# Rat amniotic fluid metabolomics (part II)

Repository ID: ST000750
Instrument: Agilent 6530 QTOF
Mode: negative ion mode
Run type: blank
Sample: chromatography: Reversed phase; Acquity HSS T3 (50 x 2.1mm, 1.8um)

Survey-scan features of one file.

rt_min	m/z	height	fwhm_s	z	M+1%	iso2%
22.00	393.276	1.5e3	15	-	-	-
22.01	407.282	3.8e3	7	1	27	-
22.01	119.908	3.3e3	16	-	-	-
22.01	591.347	2.6e3	6	1	52	-
22.01	98.939	2.6e3	31	-	-	-
22.01	606.299	2.2e3	5	-	-	-
22.02	479.337	6.2e3	12	1	31	-
22.02	552.333	4.9e3	3	-	-	-
22.02	128.950	2.9e3	50	-	-	-
22.02	505.347	2.3e3	4	-	-	-
22.02	469.321	1.7e3	5	-	-	-
22.03	378.269	5.8e3	6	-	-	-
22.03	483.367	5.7e3	3	1	36	-
22.03	405.265	2.7e3	8	1	29	-
22.03	115.921	1.9e3	24	-	-	-
22.04	134.893	5.8e3	45	-	-	-
22.04	409.291	3.3e3	5	1	25	-
22.04	333.220	3.3e3	3	1	25	107
22.04	369.245	2.8e3	10	1	25	-
22.04	380.261	2.8e3	7	-	-	-
22.04	365.236	2.8e3	6	1	25	-
22.04	136.892	2.6e3	66	-	-	-
22.04	361.239	2.5e3	17	-	-	-
22.04	507.357	2.5e3	2	-	-	-
22.04	423.134	2.1e3	2	-	-	-
22.04	523.358	2.1e3	7	-	-	-
22.04	279.164	2.1e3	6	-	-	-
22.04	421.293	1.9e3	3	1	44	-
22.04	451.314	1.7e3	4	-	-	-
22.05	325.112	6.5e3	3	1	30	-
22.05	344.086	3.9e3	3	-	-	-
22.05	385.240	1.8e3	7	-	-	-
22.05	503.331	1.7e3	4	-	-	-
22.05	495.326	1.7e3	5	-	-	-
22.05	354.113	7.3e3	4	-	-	-
22.05	700.306	4.8e3	3	1	32	-
22.05	269.212	4.7e3	3	-	-	-
22.05	882.586	3.4e3	3	1	47	32
22.05	557.463	1.7e3	4	-	-	-
22.05	213.187	1.6e3	6	-	-	-
